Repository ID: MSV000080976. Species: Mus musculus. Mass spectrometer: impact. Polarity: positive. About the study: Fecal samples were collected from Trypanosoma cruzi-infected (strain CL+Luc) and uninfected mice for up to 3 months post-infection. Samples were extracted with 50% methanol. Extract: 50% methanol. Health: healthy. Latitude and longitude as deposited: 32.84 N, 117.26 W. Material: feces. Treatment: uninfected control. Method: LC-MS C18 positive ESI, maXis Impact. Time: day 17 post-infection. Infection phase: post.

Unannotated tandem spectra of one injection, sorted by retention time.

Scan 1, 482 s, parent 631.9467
117.096:999 175.139:774 103.045:457 233.179:405 605.410:379 115.081:372 87.049:361 108.092:325 491.288:322 157.127:317 607.363:289 99.085:278 375.196:243 133.089:227

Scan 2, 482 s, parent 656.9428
117.096:999 175.138:993 419.227:532 593.349:524 103.043:424 477.273:406 535.310:405 389.251:349 87.050:336 627.420:333 651.394:320 186.128:310 233.178:297 99.085:276

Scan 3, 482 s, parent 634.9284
117.095:999 103.044:699 175.137:574 607.373:522 375.204:418 549.327:392 433.243:384 233.176:354 313.201:354 87.049:326 389.254:305 491.281:303 447.296:286 115.081:285

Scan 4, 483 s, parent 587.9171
554.374:999 554.877:540 131.075:505 175.136:176 555.374:175 117.095:155 133.091:153 389.255:123 177.116:101 505.338:89 447.298:89 519.318:87 403.239:87 461.274:81

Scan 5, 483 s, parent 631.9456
117.096:999 175.136:530 549.321:525 433.244:509 491.283:457 103.044:450 157.128:410 87.050:340 605.407:298 233.179:290 115.080:287 607.366:287 99.086:283 375.202:268

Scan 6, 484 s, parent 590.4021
554.375:999 554.873:433 131.075:413 117.095:398 555.383:333 175.136:164 532.681:153 447.297:114 505.332:107 577.359:96 519.311:86 99.084:81 403.234:81 233.178:75

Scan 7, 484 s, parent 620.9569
619.393:999 117.096:723 540.006:697 433.242:553 491.285:549 607.365:536 175.137:512 375.202:451 549.326:440 131.075:294 477.982:269 617.437:247 157.128:242 103.046:233

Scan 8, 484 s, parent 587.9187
131.075:999 554.370:863 554.880:638 117.097:615 175.138:476 115.079:412 89.066:315 389.246:298 133.090:202 99.085:200 555.374:200 447.295:177 277.217:176 532.683:169

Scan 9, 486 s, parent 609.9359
117.095:999 175.139:719 117.061:540 233.178:531 389.254:500 583.393:470 447.260:444 115.082:382 157.127:356 99.086:336 157.107:330 607.398:318 505.333:311 131.079:295

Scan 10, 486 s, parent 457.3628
165.096:999 166.099:214

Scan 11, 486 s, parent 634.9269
175.137:999 633.421:744 117.096:673 157.127:631 131.076:613 389.251:609 433.241:602 103.045:563 115.079:563 375.198:425 347.208:418 505.332:411 157.108:407 433.283:400

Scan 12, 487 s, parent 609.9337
117.096:999 175.136:692 505.300:490 583.396:480 117.057:361 583.899:334 563.336:318 447.265:310 389.218:304 99.086:288 233.177:280 157.126:264 389.252:258 313.205:232

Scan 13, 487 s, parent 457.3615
165.094:999 166.102:118

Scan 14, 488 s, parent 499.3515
497.362:999 481.330:160 482.329:118

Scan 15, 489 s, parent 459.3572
165.095:999 457.353:354 205.126:181 177.096:120 166.096:91 191.112:90 149.099:87 459.360:68 413.344:61 107.091:58 419.121:54 231.143:54 441.336:50 457.288:47

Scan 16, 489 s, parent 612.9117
117.097:999 140.073:631 447.263:627 611.393:616 505.298:467 583.392:465 99.087:450 389.221:412 117.059:403 563.343:381 157.127:377 313.201:368 389.255:365 371.248:352

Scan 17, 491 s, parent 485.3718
483.382:999 482.369:123 321.280:87 399.329:42 331.268:30 483.260:29 482.268:23

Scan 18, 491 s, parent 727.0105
117.096:999 175.137:883 723.485:426 233.179:395 157.110:320 723.988:304 389.254:294 157.125:285 507.280:242 99.085:233 333.151:229 108.090:197 291.214:197 722.974:195

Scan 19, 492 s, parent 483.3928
481.366:999 481.256:124 480.313:116 399.321:96 321.275:61 395.294:43 194.132:34 451.356:33

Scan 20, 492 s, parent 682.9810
175.136:999 117.096:788 233.179:461 389.257:372 157.128:365 103.043:341 87.050:322 108.090:276 651.390:262 331.211:257 419.226:244 361.187:197 447.292:197 147.070:193

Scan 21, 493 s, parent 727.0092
723.485:999 117.096:619 723.987:612 175.137:603 233.178:270 157.127:238 722.982:226 115.080:206 87.051:179 681.404:169 291.218:167 186.127:165 724.493:158 108.090:149

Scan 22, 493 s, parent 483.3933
481.365:999 321.281:198 187.041:192 453.366:136 399.321:128 480.324:98

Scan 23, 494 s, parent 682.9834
175.137:999 117.096:977 233.178:667 477.273:437 99.085:413 103.044:397 108.092:387 157.127:378 205.112:360 157.107:359 535.314:358 593.354:333 447.292:322 679.463:320

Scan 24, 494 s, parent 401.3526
109.070:999 97.070:567 383.333:294 299.239:183 123.085:154 95.090:90 384.334:89 135.121:79 161.137:79 110.073:78 177.132:76 163.116:73 109.107:71 365.323:68

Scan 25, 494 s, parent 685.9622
117.096:999 175.137:863 651.395:633 103.044:572 419.225:493 361.186:459 447.297:440 477.268:436 157.107:432 389.255:427 99.085:416 313.201:394 233.179:392 593.353:376

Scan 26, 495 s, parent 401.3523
109.070:999 97.070:638 383.333:219 123.085:152 299.241:148 109.106:106 177.132:92 121.106:90 147.121:90 135.121:87 95.090:81 149.137:81 107.090:79 365.324:78

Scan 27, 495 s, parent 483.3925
481.368:999 481.259:135 480.352:119 321.277:99

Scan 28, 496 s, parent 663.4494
175.136:999 117.095:796 607.366:523 661.465:495 491.284:490 433.240:463 233.178:449 389.254:442 549.326:439 375.197:436 157.107:399 103.045:398 447.293:397 157.127:345

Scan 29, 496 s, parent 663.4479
117.096:999 103.045:532 607.367:489 661.461:478 175.138:453 433.247:409 491.283:407 99.085:357 157.107:338 233.178:336 313.202:333 186.129:318 157.128:310 389.253:287

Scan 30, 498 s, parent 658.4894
656.441:999 656.943:684 117.096:131 175.136:111 233.176:110 87.050:79 331.212:73 103.043:72 655.916:59 108.090:55 99.085:53 157.109:53 655.422:52 133.091:51

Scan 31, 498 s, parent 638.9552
117.096:999 175.136:664 612.419:350 117.060:323 505.302:299 389.247:296 447.260:276 389.219:268 563.341:263 115.081:236 233.177:236 87.050:233 99.086:212 621.394:209

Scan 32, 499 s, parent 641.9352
175.137:999 117.095:912 505.298:821 389.214:624 447.263:618 233.177:556 621.382:536 612.411:495 389.252:457 313.199:445 331.214:412 563.342:367 612.918:361 117.059:348

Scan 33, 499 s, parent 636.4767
634.426:999 117.096:829 175.137:550 634.928:449 233.178:446 117.059:334 621.382:327 389.216:309 563.343:292 389.252:275 447.261:245 157.125:240 447.290:194 186.129:185

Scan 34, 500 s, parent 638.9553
117.097:999 175.139:656 117.058:567 389.218:534 505.299:482 115.079:474 612.415:447 389.251:423 621.382:418 447.257:410 563.345:406 175.102:353 635.416:341 186.129:335

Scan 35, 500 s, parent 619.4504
117.096:999 540.012:727 108.092:677 583.402:586 157.127:557 87.048:530 175.137:437 99.087:432 115.081:336 477.991:321 233.175:294 367.269:294 558.020:289 166.133:272

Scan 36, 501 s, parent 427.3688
165.095:999 191.110:158 166.099:145 149.101:140 177.095:129 205.124:122 163.116:86 203.112:85 137.101:78 135.084:72 219.142:52 204.113:47 111.123:41 95.091:37

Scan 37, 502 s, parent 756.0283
117.096:999 175.137:729 752.505:532 233.179:380 157.110:365 99.085:348 753.005:326 157.124:324 623.365:289 331.212:285 739.445:272 447.297:258 186.131:230 115.081:224

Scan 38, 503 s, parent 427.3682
165.096:999 191.109:191 149.098:185 205.127:180 177.094:123 203.112:112 163.114:73 109.105:60 97.108:59 201.128:51 206.135:51 95.089:49

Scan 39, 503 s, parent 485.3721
483.382:999 482.369:423

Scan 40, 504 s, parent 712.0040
117.095:999 175.137:748 233.178:349 709.439:276 447.293:258 389.253:248 419.227:232 103.044:225 99.086:223 157.126:220 115.081:211 147.069:211 361.188:186 205.112:182

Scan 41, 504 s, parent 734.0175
117.096:999 175.137:881 233.179:493 157.126:436 447.297:332 695.420:331 157.109:323 87.048:313 730.494:310 137.112:255 108.090:250 579.335:229 505.338:219 99.085:208

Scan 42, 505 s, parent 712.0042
117.095:999 175.137:831 233.177:392 593.351:340 186.130:322 103.043:314 651.397:301 157.126:300 709.438:281 535.315:255 108.091:248 477.270:239 389.252:238 157.109:235

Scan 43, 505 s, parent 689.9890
117.095:999 175.138:882 233.179:563 157.126:472 108.091:446 103.044:397 607.365:384 665.411:383 389.253:340 99.085:319 87.050:307 549.328:282 433.245:267 447.294:259

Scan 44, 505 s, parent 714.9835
117.095:999 175.137:563 389.255:493 709.436:431 447.296:402 593.347:401 419.229:394 651.394:372 477.272:369 103.043:321 361.184:317 186.129:306 313.204:303 535.313:286

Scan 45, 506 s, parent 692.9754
117.096:999 175.137:737 607.369:405 389.253:374 491.282:351 433.247:350 665.412:337 103.044:333 447.294:306 157.107:286 233.179:280 375.203:267 157.126:266 549.325:258

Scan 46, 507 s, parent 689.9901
117.096:999 175.137:666 233.177:488 433.240:341 491.283:338 389.251:332 607.367:323 549.323:323 157.127:313 103.045:281 665.409:275 99.085:231 375.199:220 108.091:210

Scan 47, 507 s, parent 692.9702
117.095:999 175.136:932 665.406:578 447.293:517 549.323:502 389.251:484 157.125:484 433.246:464 375.202:406 607.365:395 491.284:387 103.045:385 233.178:384 157.109:382

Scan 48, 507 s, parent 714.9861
117.096:999 175.137:674 233.179:470 157.108:361 157.129:305 115.081:283 389.250:264 447.294:264 593.353:258 651.390:227 177.119:225 505.335:217 563.376:215 133.090:205

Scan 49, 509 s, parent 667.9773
175.137:999 117.095:759 233.175:372 389.218:326 115.080:315 117.058:296 157.126:270 87.049:268 447.295:217 447.248:203 621.390:200 505.294:188 665.478:188 641.445:185

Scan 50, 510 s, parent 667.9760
175.137:999 117.096:891 117.059:423 665.103:410 389.217:396 233.179:392 389.255:385 664.768:341 108.090:328 447.257:302 621.382:294 157.128:290 665.440:287 505.303:277

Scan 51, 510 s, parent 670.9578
117.096:999 175.138:894 621.384:630 447.262:592 389.217:537 505.299:533 563.341:486 233.180:464 641.433:460 157.126:434 117.060:428 447.292:416 389.253:404 157.107:352

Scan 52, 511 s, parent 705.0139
117.097:999 184.078:931 131.075:833 175.136:807 157.126:614 670.430:464 405.250:383 637.416:369 115.081:335 133.090:319 247.156:285 89.066:272 695.453:267 99.086:249

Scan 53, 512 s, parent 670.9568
117.095:999 175.136:763 389.248:435 117.059:396 447.257:380 447.288:356 641.436:347 505.309:319 563.345:318 389.219:293 233.178:279 621.380:277 186.128:276 99.085:216

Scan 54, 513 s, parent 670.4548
117.095:999 447.254:951 175.137:877 389.218:671 157.126:618 621.381:559 447.294:507 505.309:502 389.251:483 117.060:463 233.176:435 157.110:408 641.938:408 99.085:406

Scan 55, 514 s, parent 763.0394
175.136:999 117.095:930 186.128:390 233.176:387 389.253:381 157.126:359 157.108:356 447.293:318 87.050:312 637.381:310 99.086:305 115.080:282 108.090:260 521.294:257

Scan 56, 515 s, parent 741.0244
117.096:999 175.137:870 233.178:395 389.251:380 157.126:356 447.292:321 108.091:297 99.085:296 651.393:259 291.219:252 505.334:251 115.079:246 103.044:243 709.434:235

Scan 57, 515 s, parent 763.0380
117.096:999 175.137:913 233.179:478 103.043:425 157.125:380 389.253:337 637.378:337 99.085:332 115.079:329 759.508:327 87.050:306 186.127:301 695.416:294 579.334:283

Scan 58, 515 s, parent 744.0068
117.095:999 175.137:807 447.297:577 505.335:539 233.178:533 157.127:504 593.352:470 186.128:470 99.086:450 419.227:429 389.252:414 709.433:408 651.395:371 535.313:334

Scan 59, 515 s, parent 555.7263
355.073:999 223.067:706 299.064:565 285.012:541 225.047:445 356.070:312 357.071:240 300.064:172 224.067:158 371.105:149 281.053:109 359.029:87 286.012:82 301.059:69

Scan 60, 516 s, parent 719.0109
117.096:999 175.137:917 233.177:564 157.125:414 108.090:355 103.043:350 157.108:320 549.323:297 389.255:286 447.295:285 99.084:278 115.080:271 87.050:254 491.286:218

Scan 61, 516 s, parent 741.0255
117.096:999 175.137:836 233.177:512 157.127:406 447.293:378 103.043:365 389.252:349 99.085:323 115.080:311 87.050:287 651.397:283 709.433:281 505.333:273 157.108:255

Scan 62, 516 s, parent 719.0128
117.096:999 175.137:883 233.178:579 447.295:418 389.253:411 103.044:410 157.125:382 87.049:348 491.283:338 433.242:337 115.081:334 108.092:326 505.339:314 99.086:303

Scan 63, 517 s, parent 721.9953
117.095:999 175.137:664 447.296:408 433.244:391 233.178:377 186.127:367 389.253:346 665.412:335 505.335:335 491.285:334 549.324:330 103.043:321 375.202:316 157.127:305

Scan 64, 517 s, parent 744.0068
117.096:999 175.138:948 389.251:573 233.178:548 447.292:532 157.126:468 99.086:462 115.081:462 186.131:415 563.381:375 505.336:375 157.108:350 593.346:345 709.440:316

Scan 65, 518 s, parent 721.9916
117.096:999 175.137:533 447.295:443 157.126:404 389.256:383 433.244:290 233.181:288 491.285:277 665.406:276 99.086:274 375.201:261 331.211:223 103.045:218 505.337:217

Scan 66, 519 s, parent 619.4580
117.096:999 175.138:679 99.085:496 389.255:472 133.090:440 115.080:426 505.334:396 157.126:381 447.292:379 233.179:342 563.381:307 177.118:306 597.349:294 87.050:273

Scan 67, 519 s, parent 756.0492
117.096:999 175.137:823 233.178:596 447.295:389 157.125:362 99.085:345 115.079:338 391.232:256 133.091:248 623.398:244 565.364:242 681.440:227 186.130:225 389.253:225

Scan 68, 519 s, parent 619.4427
117.096:999 389.253:519 175.137:494 115.081:445 447.295:418 331.209:350 89.065:337 133.092:332 157.127:308 539.306:289 540.006:279 177.119:261 563.370:231 505.337:228

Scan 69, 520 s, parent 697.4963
175.137:999 117.096:980 99.086:614 233.177:563 133.091:454 157.126:437 115.081:398 563.349:377 89.065:326 313.202:310 108.090:284 505.336:277 505.294:273 389.215:270

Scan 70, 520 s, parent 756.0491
117.095:999 175.137:910 157.126:755 233.176:594 186.128:497 623.395:428 389.255:426 115.080:389 447.294:378 87.049:364 133.091:346 177.118:309 99.085:304 681.438:290

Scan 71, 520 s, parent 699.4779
175.137:999 117.096:753 157.127:502 447.263:494 389.217:469 117.060:429 679.428:420 389.250:417 505.311:402 233.179:357 99.086:353 563.344:334 115.081:301 621.380:256

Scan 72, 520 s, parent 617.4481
117.096:999 175.137:583 505.339:476 133.090:424 447.298:404 99.087:387 389.253:387 597.346:353 157.127:300 87.050:298 563.376:286 115.080:257 233.179:252 331.209:247

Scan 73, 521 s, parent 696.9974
117.095:999 175.136:769 233.178:505 115.081:446 447.289:440 505.300:409 621.376:362 389.255:345 117.058:341 99.085:340 447.263:325 157.127:313 563.340:312 679.422:298

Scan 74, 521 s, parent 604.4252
117.096:999 447.294:736 133.091:619 389.254:602 175.136:544 313.200:482 505.337:479 437.236:437 553.317:427 233.179:423 331.211:320 99.086:302 115.080:298 563.371:275

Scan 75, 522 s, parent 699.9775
117.095:999 175.137:890 505.302:583 389.250:547 447.260:529 563.338:472 389.221:461 447.296:444 679.425:431 117.059:400 621.393:367 233.178:345 331.212:326 157.128:303

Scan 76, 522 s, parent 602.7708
117.096:999 447.294:721 389.254:714 553.322:554 505.339:502 175.137:494 133.090:411 313.201:382 495.278:364 437.239:359 115.079:308 99.086:289 491.302:275 331.212:260

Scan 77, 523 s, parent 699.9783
175.137:999 117.096:921 447.295:696 233.178:543 447.256:538 389.252:513 563.343:503 505.303:482 621.382:426 117.059:416 679.420:395 99.085:386 186.126:359 157.127:357

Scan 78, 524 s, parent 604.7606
117.096:999 175.136:752 447.297:664 313.202:527 99.087:505 133.090:476 505.331:466 177.117:460 115.079:423 553.319:413 389.256:403 157.127:380 437.241:380 563.384:376

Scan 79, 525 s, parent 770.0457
117.096:999 175.137:860 233.177:447 157.125:417 115.080:293 389.256:292 103.043:283 99.084:282 767.476:279 709.432:268 535.312:267 157.109:266 447.297:261 186.127:258

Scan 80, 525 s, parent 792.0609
117.095:999 175.137:766 233.179:458 157.127:360 115.080:348 99.086:317 389.252:306 103.044:295 505.335:276 447.292:268 695.418:265 788.536:248 637.375:241 563.375:218

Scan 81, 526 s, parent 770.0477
117.096:999 175.137:912 157.127:464 233.177:401 447.297:379 389.252:373 651.395:364 115.080:352 108.090:284 99.085:273 186.128:268 535.313:261 593.352:250 419.227:241

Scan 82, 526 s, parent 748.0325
175.137:999 117.097:888 744.846:859 745.182:827 745.516:620 233.176:440 157.126:421 99.085:341 447.294:338 87.049:293 745.851:289 108.090:278 607.369:278 186.127:267

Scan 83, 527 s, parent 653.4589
117.096:999 175.137:579 87.049:440 447.290:354 133.091:352 233.177:306 115.081:252 99.086:251 177.119:249 505.331:243 389.254:241 157.126:193 579.376:187 371.237:172

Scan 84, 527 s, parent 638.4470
117.096:999 175.137:837 133.090:832 115.079:495 447.291:475 505.337:405 89.065:396 157.126:389 563.374:380 177.118:379 233.178:375 349.192:375 623.398:346 389.251:343

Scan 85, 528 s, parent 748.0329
117.095:999 175.137:804 745.180:800 744.848:709 745.516:699 233.178:491 157.127:474 389.254:447 99.086:396 447.292:330 745.852:328 115.080:323 103.043:311 433.247:302

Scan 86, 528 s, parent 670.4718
447.293:999 117.096:982 389.253:879 175.136:686 505.335:683 563.379:621 233.178:600 621.419:512 331.212:390 313.202:340 186.128:327 157.127:321 506.342:321 215.149:262

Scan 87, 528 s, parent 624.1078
622.030:999 117.096:312 133.090:237 175.136:150 233.179:132 177.117:114 87.050:108 505.342:98 99.086:98 89.066:96 115.081:93 447.299:93 540.008:91 477.302:82

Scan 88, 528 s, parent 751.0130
117.095:999 175.137:575 747.822:571 389.257:496 447.293:451 747.486:439 748.155:436 505.337:370 433.245:366 607.367:360 103.044:330 665.410:324 549.327:319 157.108:311

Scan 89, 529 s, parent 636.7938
117.097:999 175.137:738 447.300:602 133.091:593 157.127:457 233.177:453 505.337:420 389.253:415 115.081:403 177.117:354 87.049:335 89.064:335 563.381:270 429.281:219

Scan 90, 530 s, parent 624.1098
622.031:999 133.090:221 117.096:217 447.295:137 99.086:135 175.137:135 389.253:132 621.418:116 505.339:86 115.081:83 540.008:80 611.362:76 313.203:70 89.064:70

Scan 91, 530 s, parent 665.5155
117.096:999 447.292:854 175.137:827 389.253:795 505.332:720 233.178:555 563.379:534 621.418:466 157.127:444 115.080:373 313.201:332 99.086:329 157.107:267 331.213:266
